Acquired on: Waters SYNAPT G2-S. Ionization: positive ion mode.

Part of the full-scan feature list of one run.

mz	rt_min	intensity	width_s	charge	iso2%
270.976	9.22	2.7e2	36	-	-
338.339	9.22	2.6e2	51	-	-
275.158	9.22	2.4e2	60	-	-
305.243	9.28	1.1e3	23	-	-
279.091	9.28	1.0e3	139	-	-
251.045	9.28	7.7e2	28	-	-
216.921	9.28	6.4e2	51	-	-
374.298	9.28	5.9e2	25	-	-
282.220	9.28	5.9e2	117	-	-
252.874	9.28	5.4e2	79	-	-
135.002	9.28	5.3e2	61	-	-
177.111	9.28	4.8e2	40	-	-
561.393	9.28	4.2e2	16	-	-
128.952	9.28	3.7e2	60	-	-
227.125	9.28	3.6e2	106	-	-
294.935	9.28	3.6e2	64	-	-
359.199	9.28	3.2e2	75	-	-
290.071	9.28	3.2e2	56	-	-
498.895	9.28	2.9e2	92	-	-
376.314	9.28	2.8e2	31	-	-
100.075	9.28	2.7e2	68	-	-
289.123	9.28	2.4e2	56	-	-
301.073	9.36	1.3e3	67	-	-
443.331	9.36	9.7e2	36	1	-
333.274	9.36	9.4e2	20	-	-
114.066	9.36	7.6e2	44	-	-
245.098	9.36	7.0e2	200	-	-
233.077	9.36	6.5e2	91	-	-
231.120	9.36	6.5e2	36	-	-
362.299	9.36	6.1e2	13	-	-
331.205	9.36	6.0e2	51	-	-
487.357	9.36	5.6e2	41	-	-
166.096	9.36	5.4e2	47	-	-
622.467	9.36	5.2e2	31	-	-
329.241	9.36	4.7e2	28	-	-
187.093	9.36	3.8e2	67	-	-
623.465	9.36	3.5e2	28	-	-
164.117	9.36	3.5e2	64	-	-
845.692	9.36	3.5e2	119	1	-
104.070	9.36	3.3e2	136	-	-
163.096	9.36	3.1e2	53	-	-
106.950	9.36	2.9e2	48	-	-
375.211	9.36	2.7e2	52	-	-
446.884	9.36	2.6e2	36	-	-
144.101	9.41	1.9e3	75	-	-
362.923	9.41	1.3e3	64	-	-
293.170	9.41	7.0e2	135	-	-
157.082	9.41	6.3e2	20	-	-
285.129	9.41	5.4e2	36	-	-
242.924	9.41	4.8e2	72	-	-
325.197	9.41	4.3e2	98	-	-
351.250	9.41	4.0e2	92	-	-
351.150	9.41	3.8e2	36	-	-
373.213	9.41	3.6e2	76	-	-
136.021	9.41	3.6e2	55	-	-
664.513	9.41	3.5e2	33	-	-
250.173	9.41	3.4e2	28	-	-
304.297	9.41	3.1e2	144	-	-
294.939	9.41	3.1e2	70	-	-
225.108	9.41	2.8e2	123	-	-
339.245	9.41	2.6e2	21	-	-
295.149	9.41	2.5e2	44	-	-
259.092	9.41	2.4e2	52	-	-
284.292	9.41	2.2e2	28	-	-
193.134	9.41	2.1e2	28	-	-
167.117	9.41	1.6e2	31	-	-
158.963	9.49	1.9e3	76	-	-
103.955	9.49	1.7e3	87	-	-
179.063	9.49	1.1e3	252	-	-
199.180	9.49	1.0e3	75	-	-
187.125	9.49	9.7e2	84	-	-
174.127	9.49	9.2e2	67	-	-
301.160	9.49	8.7e2	126	-	-
243.119	9.49	8.1e2	127	-	-
441.292	9.49	6.1e2	67	-	-
327.226	9.49	6.0e2	23	-	-
319.258	9.49	6.0e2	24	-	-
185.887	9.49	4.4e2	91	-	-
229.103	9.49	4.2e2	60	-	-
201.108	9.49	4.2e2	72	-	-
256.261	9.49	4.1e2	33	-	-
226.157	9.49	3.9e2	33	-	-
121.039	9.49	3.8e2	31	-	-
221.073	9.49	3.7e2	36	-	-
361.145	9.49	3.7e2	39	-	-
703.568	9.49	3.6e2	20	-	-
280.094	9.49	3.4e2	43	-	-
138.054	9.49	3.3e2	44	-	-
271.113	9.49	3.3e2	118	-	-
299.108	9.49	3.2e2	48	-	-
249.109	9.49	2.9e2	44	-	-
263.157	9.49	2.8e2	72	-	-
172.151	9.49	2.7e2	56	-	-
151.096	9.49	2.7e2	100	-	-
161.018	9.49	2.7e2	33	-	-
180.079	9.49	2.6e2	80	-	-
192.136	9.49	2.1e2	64	-	-
265.176	9.49	2.1e2	44	-	-
399.303	9.55	1.5e3	36	1	-
531.382	9.55	1.2e3	20	-	-
123.091	9.55	1.1e3	253	-	-
640.580	9.55	1.0e3	16	-	-
213.145	9.55	9.9e2	87	-	-
241.176	9.55	7.9e2	23	-	-
215.088	9.55	5.9e2	104	-	-
218.107	9.55	5.7e2	103	-	-
251.124	9.55	5.2e2	120	-	-
391.278	9.55	5.2e2	24	-	-
317.118	9.55	4.9e2	40	-	-
725.551	9.55	3.8e2	15	-	-
136.047	9.55	3.5e2	81	-	-
178.133	9.55	2.7e2	67	-	-
329.227	9.55	2.5e2	78	-	-
272.153	9.55	2.2e2	28	-	-
338.104	9.55	2.1e2	56	-	-
153.101	9.55	2.0e2	24	-	-
219.108	9.55	1.5e2	52	-	-
282.277	9.61	1.4e3	16	-	-
257.134	9.61	1.1e3	119	-	-
429.256	9.61	7.4e2	20	-	-
414.267	9.61	6.5e2	80	-	-
162.102	9.61	5.9e2	24	-	-
146.980	9.61	5.5e2	87	-	-
335.253	9.61	5.2e2	28	-	-
149.082	9.61	3.9e2	160	-	-
255.119	9.61	3.8e2	122	-	-
274.168	9.61	3.8e2	119	-	-
287.144	9.61	3.1e2	39	-	-
232.168	9.61	2.6e2	56	-	-
171.062	9.61	2.1e2	95	-	-
158.154	9.61	2.1e2	39	-	-
200.236	9.61	1.9e2	36	-	-
262.132	9.61	1.6e2	28	-	-
357.200	9.68	1.7e3	20	-	-
236.166	9.68	8.9e2	88	-	-
282.218	9.68	8.4e2	16	-	-
174.081	9.68	7.4e2	79	-	-
325.232	9.68	4.7e2	56	-	-
429.318	9.68	4.5e2	43	-	-
175.131	9.68	4.2e2	84	-	-
220.114	9.68	3.2e2	44	-	-
156.079	9.68	3.0e2	90	-	-
165.101	9.68	1.9e2	71	-	-
152.106	9.68	1.7e2	47	-	-
250.177	9.74	6.1e2	67	-	-
353.263	9.74	4.9e2	21	-	-
130.065	9.74	4.3e2	84	-	-
135.091	9.74	2.6e2	83	-	-
253.139	9.74	2.6e2	51	-	-
150.090	9.74	2.5e2	86	-	-
160.095	9.74	2.0e2	16	-	-
180.067	9.74	1.7e2	36	-	-
455.272	9.82	3.2e2	16	-	-
326.376	9.82	2.2e2	39	-	-
190.133	9.82	2.0e2	95	-	-
239.087	9.88	5.9e2	144	-	-
831.717	9.88	3.4e2	51	-	-
174.102	9.88	3.4e2	32	-	-
549.334	9.88	3.1e2	24	-	-
294.172	9.88	1.6e2	51	-	-
237.143	9.88	1.3e2	28	-	-
230.246	9.95	5.8e2	166	-	-
259.114	9.95	4.4e2	91	-	-
177.114	9.95	3.3e2	52	-	-
139.122	9.95	2.8e2	47	-	-
172.111	9.95	2.4e2	32	-	-
349.181	9.95	2.4e2	52	-	-
136.075	9.95	1.9e2	67	-	-
323.185	9.95	1.8e2	55	-	-
279.119	9.95	1.6e2	16	-	-
249.183	10.01	1.4e3	20	-	-
350.252	10.01	7.3e2	68	-	-
465.316	10.01	6.7e2	20	-	-
185.114	10.01	6.6e2	130	-	-
366.138	10.01	5.4e2	11	-	-
466.316	10.01	3.8e2	28	-	-
151.123	10.01	3.7e2	56	-	-
207.099	10.01	3.0e2	39	-	-
291.154	10.01	2.8e2	44	-	-
323.178	10.01	2.6e2	36	-	-
179.118	10.01	2.5e2	60	-	-
180.100	10.01	2.3e2	83	-	-
422.229	10.01	2.3e2	28	-	-
241.105	10.01	2.0e2	44	-	-
214.251	10.01	2.0e2	47	-	-
176.081	10.01	1.4e2	28	-	-
111.091	10.07	7.5e2	44	-	-
305.154	10.07	4.0e2	84	-	-
265.140	10.07	3.8e2	83	-	-
273.092	10.07	3.7e2	122	-	-
280.095	10.07	3.4e2	47	-	-
329.157	10.07	3.3e2	59	-	-
161.106	10.07	3.1e2	91	-	-
325.192	10.07	2.4e2	55	-	-
385.232	10.15	8.9e2	32	-	-
271.186	10.15	7.3e2	248	-	-
363.247	10.15	6.1e2	16	-	-
245.135	10.15	3.6e2	63	-	-
309.165	10.15	3.0e2	70	-	-
190.107	10.15	1.7e2	50	-	-
365.263	10.20	1.6e3	20	-	-
471.360	10.20	1.2e3	28	-	-
427.337	10.20	1.2e3	21	-	-
383.311	10.20	6.2e2	20	-	-
263.163	10.20	2.8e2	28	-	-
190.096	10.20	2.6e2	63	-	-
262.115	10.20	2.3e2	44	-	-
311.144	10.20	2.0e2	75	-	-
389.253	10.20	1.8e2	34	-	-
373.219	10.28	3.5e2	138	-	-
329.193	10.28	3.1e2	48	-	-
242.922	10.28	2.7e2	42	-	-
289.122	10.28	2.4e2	36	-	-
229.101	10.28	2.4e2	91	-	-
703.538	10.28	2.4e2	36	-	-
172.151	10.28	1.4e2	52	-	-
179.128	10.28	1.4e2	40	-	-
343.170	10.34	3.8e2	229	-	-
182.189	10.34	2.1e2	113	-	-
234.150	10.34	1.6e2	40	-	-
162.111	10.34	1.3e2	19	-	-
524.357	10.41	6.4e2	28	-	-
577.367	10.41	5.8e2	34	-	-
216.127	10.41	4.3e2	134	-	-
349.270	10.41	3.5e2	47	-	-
187.095	10.41	3.5e2	28	-	-
771.603	10.41	3.2e2	75	-	-
191.129	10.41	2.4e2	86	-	-
118.064	10.41	2.3e2	70	-	-
605.393	10.41	2.1e2	36	-	-
206.187	10.41	1.4e2	28	-	-
190.158	10.41	1.3e2	19	-	-
315.176	10.47	7.6e2	207	-	-
703.550	10.47	3.8e2	19	-	-
188.117	10.47	2.8e2	63	-	-
291.230	10.47	2.8e2	28	-	-
200.236	10.47	2.6e2	42	-	-
162.126	10.47	1.7e2	32	-	-
601.513	10.47	1.2e2	32	-	-
507.363	10.53	9.8e2	15	-	-
343.130	10.53	4.2e2	50	-	-
758.213	10.53	3.4e2	28	1	77
226.157	10.53	2.6e2	58	-	-
579.522	10.53	2.0e2	19	-	-
429.236	10.60	5.0e2	16	-	-
163.097	10.60	4.4e2	47	-	-
178.121	10.60	3.3e2	94	-	-
272.150	10.60	2.2e2	28	-	-
166.133	10.60	2.2e2	40	-	-
231.138	10.60	2.1e2	40	-	-
327.251	10.60	1.6e2	28	-	-
309.129	10.60	1.4e2	36	-	-
395.239	10.60	1.3e2	31	-	-
311.124	10.66	1.1e3	16	-	-
313.160	10.66	3.9e2	86	-	-
259.151	10.66	2.7e2	135	-	-
258.138	10.66	2.4e2	55	-	-
280.194	10.66	1.2e2	55	-	-
553.376	10.74	6.7e2	21	-	-
824.771	10.74	3.4e2	39	-	-
262.111	10.74	2.8e2	40	-	-
147.091	10.74	2.5e2	107	-	-
375.211	10.74	2.4e2	47	-	-
846.699	10.74	1.5e2	31	-	-
277.103	10.74	1.3e2	28	-	-
114.091	10.79	3.6e2	36	-	-
241.105	10.79	2.7e2	24	-	-
675.506	10.79	2.7e2	36	-	-
178.132	10.79	2.6e2	78	-	-
291.192	10.79	2.1e2	42	-	-
290.073	10.79	1.6e2	31	-	-
551.504	10.79	1.5e2	32	-	-
329.207	10.79	1.5e2	44	-	-
230.141	10.87	1.1e3	139	-	-
233.074	10.87	3.2e2	24	-	-
355.289	10.87	2.2e2	34	-	-
138.055	10.87	1.8e2	39	-	-
160.086	10.87	1.8e2	28	-	-
675.516	10.87	1.7e2	39	-	-
244.120	10.87	1.6e2	47	-	-
137.071	10.87	1.5e2	44	-	-
192.138	10.87	1.3e2	19	-	-
249.144	10.93	3.2e2	189	-	-
341.192	10.93	2.1e2	32	-	-
120.081	10.93	2.0e2	19	-	-
289.125	10.93	1.7e2	36	-	-
582.396	10.98	1.1e3	11	-	-
605.533	10.98	3.3e2	23	-	-
269.207	10.98	2.1e2	42	-	-
191.091	10.98	2.0e2	28	-	-
305.159	10.98	2.0e2	31	-	-
253.141	10.98	1.7e2	55	-	-
831.714	10.98	1.6e2	70	-	-
521.380	10.98	1.5e2	39	-	-
247.165	11.06	4.7e2	97	-	-
150.127	11.06	4.5e2	75	-	-
151.122	11.06	3.4e2	44	-	-
349.182	11.06	2.4e2	19	-	-
164.106	11.06	2.2e2	145	-	-
210.083	11.06	1.8e2	36	-	-
717.558	11.06	1.8e2	66	-	-
422.234	11.06	1.7e2	55	-	-
299.108	11.12	3.7e2	39	-	-
152.105	11.12	2.8e2	40	-	-
311.216	11.12	1.8e2	121	-	-
610.182	11.12	1.4e2	23	-	-
255.156	11.12	1.1e2	36	-	-
771.592	11.20	2.9e2	24	-	-
273.094	11.20	2.7e2	23	-	-
273.131	11.20	2.5e2	66	-	-
245.133	11.20	2.2e2	87	-	-
163.086	11.20	2.1e2	47	-	-
429.316	11.20	2.0e2	47	-	-
106.066	11.20	1.5e2	44	-	-
771.605	11.25	7.2e2	27	-	-
167.116	11.25	1.9e2	39	-	-
312.255	11.25	1.9e2	24	-	-
363.248	11.25	1.8e2	39	-	-
284.328	11.25	1.8e2	27	-	-
231.083	11.25	1.6e2	58	-	-
201.105	11.25	1.6e2	31	-	-
172.095	11.25	1.5e2	32	-	-
181.095	11.25	1.5e2	52	-	-
332.328	11.33	5.0e2	52	-	-
611.916	11.33	3.5e2	15	-	-
263.197	11.33	3.3e2	24	-	-
130.159	11.33	2.8e2	44	-	-
164.080	11.33	2.0e2	23	-	-
165.047	11.33	2.0e2	44	-	-
171.062	11.33	2.0e2	27	-	-
206.127	11.33	1.9e2	31	-	-
228.266	11.33	1.8e2	24	-	-
273.126	11.33	1.8e2	36	-	-
208.143	11.33	1.7e2	24	-	-
138.054	11.33	1.7e2	55	-	-
216.920	11.33	1.7e2	31	-	-
313.228	11.33	1.7e2	47	-	-
773.616	11.33	1.5e2	36	-	-
377.203	11.33	1.2e2	19	-	-
629.544	11.33	1.2e2	52	-	-
277.102	11.39	1.8e2	19	-	-
150.066	11.39	1.7e2	36	-	-
204.122	11.39	1.5e2	23	-	-
493.345	11.44	1.1e3	15	-	-
282.222	11.44	2.7e2	58	-	-
207.095	11.44	2.6e2	74	-	-
139.122	11.44	2.5e2	70	-	-
151.086	11.44	2.4e2	121	-	-
359.201	11.44	2.3e2	60	-	-
295.148	11.44	2.1e2	27	-	-
167.079	11.44	2.1e2	102	-	-
231.143	11.44	1.6e2	63	-	-
280.097	11.44	1.6e2	19	-	-
172.151	11.44	1.2e2	44	-	-
111.066	11.44	1.0e2	36	-	-
137.107	11.52	7.2e2	166	-	-
109.075	11.52	5.4e2	39	-	-
350.252	11.52	4.9e2	23	-	-
191.104	11.52	4.2e2	40	-	-
245.135	11.52	4.1e2	62	-	-
305.154	11.52	3.9e2	39	-	-
136.076	11.52	2.7e2	55	-	-
307.147	11.52	2.2e2	63	-	-
181.106	11.52	1.9e2	55	-	-
310.202	11.52	1.7e2	27	-	-
405.171	11.52	1.5e2	39	-	-
661.459	11.58	1.1e3	16	1	16
640.438	11.58	6.5e2	11	2	-
313.233	11.58	2.8e2	48	-	-
361.243	11.58	2.4e2	79	-	-
214.109	11.58	2.1e2	23	-	-
746.590	11.58	1.9e2	66	-	-
239.124	11.58	1.8e2	21	-	-
687.470	11.65	5.0e2	11	-	-
201.109	11.65	4.4e2	113	-	-
152.081	11.65	2.1e2	44	-	-
413.323	11.65	2.1e2	52	-	-
134.096	11.65	1.7e2	47	-	-
277.211	11.65	1.6e2	55	-	-
259.092	11.65	1.5e2	68	-	-
174.100	11.65	1.4e2	39	-	-
604.532	11.71	1.0e3	94	-	-
289.150	11.71	5.2e2	89	-	-
231.118	11.71	4.3e2	27	-	-
385.288	11.71	2.7e2	24	-	-
279.155	11.71	2.7e2	133	-	-
149.082	11.71	2.5e2	58	-	-
235.129	11.71	2.5e2	19	-	-
257.098	11.71	2.4e2	189	-	-
349.182	11.71	2.4e2	27	-	-
195.122	11.71	2.2e2	66	-	-
338.107	11.71	2.2e2	52	-	-
137.070	11.71	1.7e2	27	-	-
323.145	11.71	1.6e2	66	-	-
321.200	11.71	1.6e2	32	-	-
425.133	11.71	1.6e2	19	-	-
675.507	11.71	1.5e2	21	-	-
214.253	11.71	1.3e2	31	-	-
357.145	11.79	1.7e3	27	-	-
208.131	11.79	1.5e2	16	-	-
